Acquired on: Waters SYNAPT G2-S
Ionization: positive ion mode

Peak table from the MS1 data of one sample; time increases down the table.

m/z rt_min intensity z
388.354 0.59 6.0e2 -
1130.193 0.59 5.5e2 -
984.185 0.60 7.1e2 -
422.433 0.60 4.5e2 -
139.989 0.64 7.8e2 -
1059.187 0.65 4.2e2 -
253.094 0.65 5.7e2 -
355.038 0.69 7.1e2 -
874.182 0.71 4.2e2 1
96.913 0.75 7.3e2 -
1132.202 0.76 8.1e2 -
613.116 0.76 5.3e2 -
1058.193 0.76 6.7e2 -
710.138 0.76 5.7e2 -
516.193 0.78 5.2e2 -
515.187 0.81 4.4e2 -
762.157 0.82 4.8e2 -
332.330 0.84 4.8e2 -
542.515 0.84 4.4e2 -
170.113 0.84 4.4e2 -
910.167 0.84 6.0e2 1
388.357 0.88 8.1e2 -
182.064 0.88 5.5e2 -
326.703 0.88 4.2e2 -
947.193 0.94 5.3e2 1
111.082 0.94 4.8e2 -
460.434 0.94 5.0e2 -
551.578 0.95 5.5e2 -
1059.198 0.98 4.4e2 -
332.944 0.98 5.0e2 -
503.060 1.01 5.2e2 -
1132.216 1.01 4.2e2 -
414.998 1.03 4.2e2 -
688.137 1.04 7.5e2 -
570.544 1.04 6.1e2 -
710.143 1.04 4.9e2 -
335.310 1.04 6.6e2 -
351.122 1.04 4.8e2 -
240.209 1.04 5.8e2 -
1132.201 1.04 4.9e2 -
516.191 1.05 5.5e2 -
538.117 1.09 4.7e2 -
488.466 1.10 4.5e2 -
346.277 1.10 4.5e2 -
215.236 1.11 5.0e2 -
258.253 1.11 7.5e2 -
1131.209 1.19 5.0e2 -
550.580 1.19 8.5e2 -
1128.211 1.20 5.7e2 -
983.190 1.21 5.4e2 -
280.071 1.21 5.5e2 -
516.193 1.21 6.6e2 -
688.134 1.22 7.3e2 -
538.120 1.22 4.7e2 -
910.169 1.26 7.5e2 -
285.304 1.26 5.4e2 -
570.541 1.26 4.9e2 -
516.493 1.27 7.2e2 -
226.086 1.27 4.1e2 -
503.059 1.28 5.5e2 -
909.157 1.28 5.4e2 -
1129.208 1.28 5.2e2 -
429.052 1.28 4.2e2 -
258.252 1.32 5.8e2 -
281.025 1.32 7.3e2 -
910.177 1.32 5.4e2 -
327.350 1.32 4.8e2 -
182.064 1.33 5.6e2 -
402.370 1.33 4.2e2 -
388.357 1.34 6.4e2 1
340.987 1.35 4.4e2 -
947.194 1.39 4.6e2 1
596.143 1.44 6.9e2 1
253.095 1.44 6.5e2 -
710.138 1.44 6.2e2 1
139.074 1.44 6.0e2 -
346.278 1.44 4.8e2 -
202.161 1.45 8.1e2 -
376.324 1.45 5.9e2 -
766.196 1.45 4.4e2 -
322.709 1.45 4.2e2 -
538.105 1.45 4.2e2 -
286.283 1.46 6.1e2 1
1130.203 1.48 5.3e2 1
338.131 1.49 5.8e2 -
564.307 1.51 7.1e2 -
957.179 1.51 7.0e2 -
688.425 1.51 6.9e2 -
371.290 1.51 6.0e2 -
690.435 1.51 5.5e2 -
696.369 1.51 5.0e2 -
608.327 1.51 4.9e2 -
716.452 1.51 4.5e2 -
520.283 1.52 8.1e2 -
124.075 1.52 8.0e2 -
400.304 1.52 6.4e2 -
652.349 1.52 6.0e2 -
199.163 1.52 5.3e2 -
283.147 1.52 4.2e2 -
226.086 1.53 5.1e2 -
329.286 1.53 4.1e2 -
959.178 1.54 6.3e2 1
225.138 1.54 5.9e2 -
958.177 1.54 5.1e2 -
253.166 1.54 4.3e2 -
183.095 1.54 4.7e2 -
885.165 1.55 5.8e2 -
1033.188 1.55 5.0e2 -
1055.203 1.55 4.8e2 -
335.087 1.56 8.2e2 -
285.190 1.56 5.2e2 -
211.124 1.57 5.3e2 -
833.173 1.57 7.4e2 -
1056.201 1.57 5.7e2 -
1130.197 1.58 4.3e2 -
253.095 1.58 4.1e2 -
352.181 1.59 6.2e2 -
1056.188 1.62 8.5e2 -
1023.207 1.62 5.1e2 -
124.013 1.62 4.8e2 -
752.155 1.63 5.0e2 -
836.159 1.63 4.8e2 -
304.268 1.64 4.9e2 -
360.332 1.64 5.2e2 -
139.110 1.64 4.4e2 -
128.106 1.65 6.0e2 -
280.071 1.65 5.5e2 -
907.159 1.66 6.0e2 -
1131.203 1.66 6.3e2 -
909.175 1.66 6.2e2 -
170.113 1.67 5.7e2 -
1128.222 1.67 4.2e2 -
1058.190 1.67 5.2e2 -
1132.197 1.67 4.2e2 -
214.234 1.68 4.4e2 -
910.161 1.69 4.4e2 -
982.196 1.69 7.8e2 -
1057.210 1.71 4.6e2 -
355.036 1.72 4.8e2 -
128.107 1.72 4.2e2 -
182.065 1.73 4.6e2 -
984.178 1.73 6.4e2 1
516.191 1.73 4.4e2 -
1058.195 1.74 6.6e2 -
1131.192 1.76 6.8e2 -
688.137 1.76 4.3e2 -
768.173 1.76 4.7e2 -
256.940 1.76 4.5e2 -
280.070 1.78 7.2e2 -
762.148 1.79 6.0e2 -
1132.191 1.80 5.1e2 -
304.272 1.81 5.2e2 -
983.196 1.82 5.1e2 -
128.106 1.82 4.7e2 -
947.195 1.85 7.2e2 1
873.184 1.85 7.0e2 -
948.196 1.85 4.4e2 -
1132.207 1.85 6.1e2 -
516.194 1.89 4.2e2 -
984.175 1.89 5.8e2 -
985.188 1.93 4.2e2 -
910.166 1.95 6.9e2 -
613.119 1.95 4.1e2 -
202.161 1.96 6.8e2 -
96.913 1.96 4.5e2 -
614.121 1.97 4.8e2 -
182.064 1.97 4.7e2 -
503.060 1.97 4.6e2 -
111.082 1.97 4.5e2 -
766.199 1.97 4.2e2 -
230.226 1.97 8.2e2 -
429.048 1.97 6.0e2 -
1133.204 1.97 5.4e2 -
688.127 1.97 4.7e2 -
1058.181 1.97 4.4e2 -
762.155 2.00 4.8e2 -
1130.185 2.00 4.4e2 -
836.156 2.00 7.6e2 -
910.159 2.00 6.1e2 -
710.141 2.00 6.1e2 -
429.050 2.01 5.0e2 -
1132.205 2.03 7.3e2 -
340.985 2.03 5.5e2 -
948.196 2.09 4.3e2 1
1057.208 2.11 6.6e2 -
538.112 2.12 8.6e2 -
910.172 2.12 8.1e2 -
215.236 2.12 4.8e2 -
613.131 2.13 5.7e2 -
124.075 2.13 5.2e2 -
302.075 2.13 4.2e2 -
422.431 2.15 4.8e2 -
74.924 2.16 5.0e2 -
516.193 2.17 5.2e2 -
542.514 2.17 8.2e2 -
551.579 2.17 6.8e2 -
366.374 2.17 4.8e2 -
710.134 2.17 4.7e2 -
528.464 2.17 4.2e2 -
128.107 2.18 4.6e2 -
910.167 2.23 7.0e2 -
1059.192 2.23 4.3e2 -
530.478 2.23 5.0e2 -
215.234 2.23 4.6e2 -
474.421 2.23 4.2e2 -
522.546 2.26 5.5e2 -
538.114 2.30 7.3e2 -
947.194 2.30 6.7e2 -
874.185 2.30 5.1e2 -
374.343 2.32 4.5e2 -
139.989 2.32 8.4e2 -
762.141 2.32 7.1e2 -
503.061 2.32 5.2e2 -
332.969 2.32 5.2e2 -
1058.177 2.32 4.7e2 -
332.927 2.32 4.3e2 -
269.277 2.34 6.7e2 -
688.132 2.35 6.3e2 -
332.945 2.35 4.8e2 -
551.580 2.37 7.7e2 -
340.679 2.37 5.6e2 -
332.585 2.37 4.5e2 -
333.005 2.37 4.2e2 -
114.882 2.38 8.3e2 -
400.628 2.38 4.4e2 -
326.701 2.38 4.1e2 -
983.193 2.39 7.5e2 -
333.024 2.39 5.0e2 -
332.878 2.41 5.8e2 -
332.921 2.41 5.2e2 -
256.940 2.41 6.1e2 -
332.862 2.41 6.0e2 -
688.129 2.41 5.4e2 -
333.017 2.41 4.8e2 -
333.035 2.41 5.8e2 -
332.883 2.41 4.9e2 -
382.658 2.41 4.4e2 -
710.138 2.43 6.0e2 -
346.314 2.43 5.7e2 -
332.813 2.43 5.0e2 -
258.256 2.43 4.8e2 -
324.705 2.45 4.3e2 -
984.190 2.45 5.0e2 -
542.520 2.45 4.5e2 -
460.435 2.45 7.2e2 -
332.523 2.46 5.9e2 -
332.271 2.46 4.9e2 -
688.133 2.47 7.4e2 -
332.955 2.47 6.5e2 -
332.935 2.47 6.0e2 -
332.903 2.47 5.4e2 -
157.997 2.49 5.2e2 -
346.277 2.49 6.4e2 -
1059.190 2.49 4.2e2 -
332.421 2.50 4.2e2 -
1133.192 2.50 4.1e2 -
910.167 2.53 7.7e2 -
1056.206 2.57 7.0e2 -
333.030 2.58 5.0e2 -
752.174 2.58 4.3e2 -
503.057 2.58 4.3e2 -
1058.199 2.58 7.1e2 -
429.048 2.58 6.3e2 -
269.070 2.58 5.1e2 -
363.339 2.58 4.3e2 -
570.545 2.62 6.2e2 1
688.140 2.63 6.0e2 -
333.035 2.63 4.2e2 -
332.931 2.64 5.7e2 -
984.168 2.66 4.7e2 -
376.322 2.67 6.2e2 -
835.148 2.68 4.4e2 -
1058.187 2.68 7.2e2 -
332.722 2.69 5.9e2 -
332.950 2.69 5.8e2 -
80.941 2.69 8.4e2 -
364.286 2.76 4.4e2 -
346.099 2.79 4.3e2 -
96.913 2.79 7.9e2 -
516.493 2.80 8.4e2 -
1058.194 2.80 7.9e2 -
688.127 2.80 7.5e2 -
613.135 2.80 4.4e2 -
488.464 2.80 4.4e2 -
326.703 2.81 4.2e2 -
516.191 2.83 6.0e2 -
1059.187 2.83 4.3e2 -
429.051 2.83 4.6e2 -
182.064 2.84 6.4e2 -
570.539 2.84 5.2e2 -
762.154 2.85 5.4e2 -
503.059 2.85 4.3e2 -
340.984 2.85 5.8e2 -
752.169 2.85 6.1e2 -
146.998 2.85 4.4e2 -
688.130 2.91 6.4e2 -
1132.204 2.91 6.1e2 -
376.320 2.91 5.1e2 -
240.210 2.92 6.2e2 -
836.157 2.92 7.9e2 -
460.434 2.92 5.8e2 -
332.273 2.92 4.6e2 -
1131.217 3.01 7.4e2 -
253.095 3.02 7.0e2 -
503.059 3.02 5.9e2 -
516.193 3.03 5.0e2 -
332.865 3.03 4.2e2 -
324.704 3.03 4.2e2 -
1132.214 3.03 5.5e2 -
346.278 3.03 6.6e2 -
910.161 3.03 4.7e2 -
762.133 3.06 4.9e2 -
332.937 3.08 4.1e2 -
836.150 3.08 5.3e2 -
382.659 3.08 4.5e2 -
240.207 3.13 5.2e2 -
752.153 3.13 4.4e2 -
984.182 3.13 8.4e2 1
1057.178 3.13 6.6e2 1
538.107 3.13 5.3e2 -
226.086 3.14 4.5e2 -
269.074 3.14 7.0e2 -
1057.207 3.15 6.6e2 -
515.193 3.15 4.8e2 -
835.172 3.20 5.1e2 -
836.147 3.29 4.1e2 -
983.169 3.29 4.8e2 -
346.314 3.29 4.5e2 -
538.112 3.30 6.6e2 -
460.435 3.30 5.7e2 -
280.070 3.31 6.0e2 -
170.113 3.31 5.4e2 -
1132.205 3.31 5.1e2 -
74.924 3.34 4.6e2 -
356.037 3.36 5.1e2 -
256.940 3.36 4.2e2 -
488.462 3.36 4.1e2 -
348.289 3.36 5.5e2 -
1057.185 3.37 5.7e2 -
710.133 3.37 5.0e2 -
762.138 3.39 5.8e2 -
1131.217 3.46 4.8e2 -
332.943 3.47 4.2e2 -
240.212 3.48 6.2e2 -
910.181 3.48 5.1e2 -
570.542 3.48 6.3e2 -
984.191 3.48 5.5e2 -
324.119 3.48 4.2e2 -
551.579 3.49 7.0e2 -
688.134 3.51 8.1e2 1
762.137 3.52 5.2e2 -
139.989 3.52 7.3e2 -
984.183 3.52 7.0e2 -
348.297 3.53 4.8e2 -
837.163 3.53 4.3e2 -
1058.191 3.58 6.2e2 -
710.138 3.58 5.8e2 -
280.067 3.58 6.2e2 -
154.072 3.58 5.8e2 -
538.114 3.59 7.2e2 -
542.516 3.59 4.4e2 1
911.167 3.59 4.3e2 1
258.255 3.59 8.4e2 -
766.196 3.59 4.4e2 -
1057.206 3.62 6.1e2 -
182.064 3.62 5.5e2 -
242.263 3.67 6.3e2 -
570.548 3.67 5.4e2 1
333.045 3.67 4.4e2 -
710.147 3.68 4.3e2 -
388.358 3.68 7.3e2 1
356.036 3.68 4.9e2 -
984.172 3.70 6.7e2 -
281.024 3.70 8.6e2 -
1130.218 3.70 7.8e2 -
537.114 3.74 8.1e2 -
688.125 3.75 4.2e2 -
752.173 3.75 4.9e2 -
1056.182 3.75 8.1e2 -
340.986 3.75 4.5e2 -
429.047 3.76 5.2e2 -
614.122 3.76 4.7e2 -
1129.216 3.77 7.3e2 -
550.578 3.79 7.3e2 -
346.099 3.79 4.8e2 -
286.285 3.79 4.4e2 -
910.174 3.81 6.6e2 -
984.169 3.81 6.2e2 -
613.124 3.82 8.1e2 -
762.145 3.82 8.1e2 -
402.370 3.82 6.6e2 1
1128.195 3.82 5.9e2 -
710.141 3.82 5.3e2 -
340.679 3.83 4.3e2 -
157.998 3.85 4.7e2 -
332.901 3.92 4.7e2 -
194.099 3.93 8.6e2 -
240.209 3.93 6.1e2 -
226.087 3.93 5.3e2 -
241.247 3.94 8.3e2 -
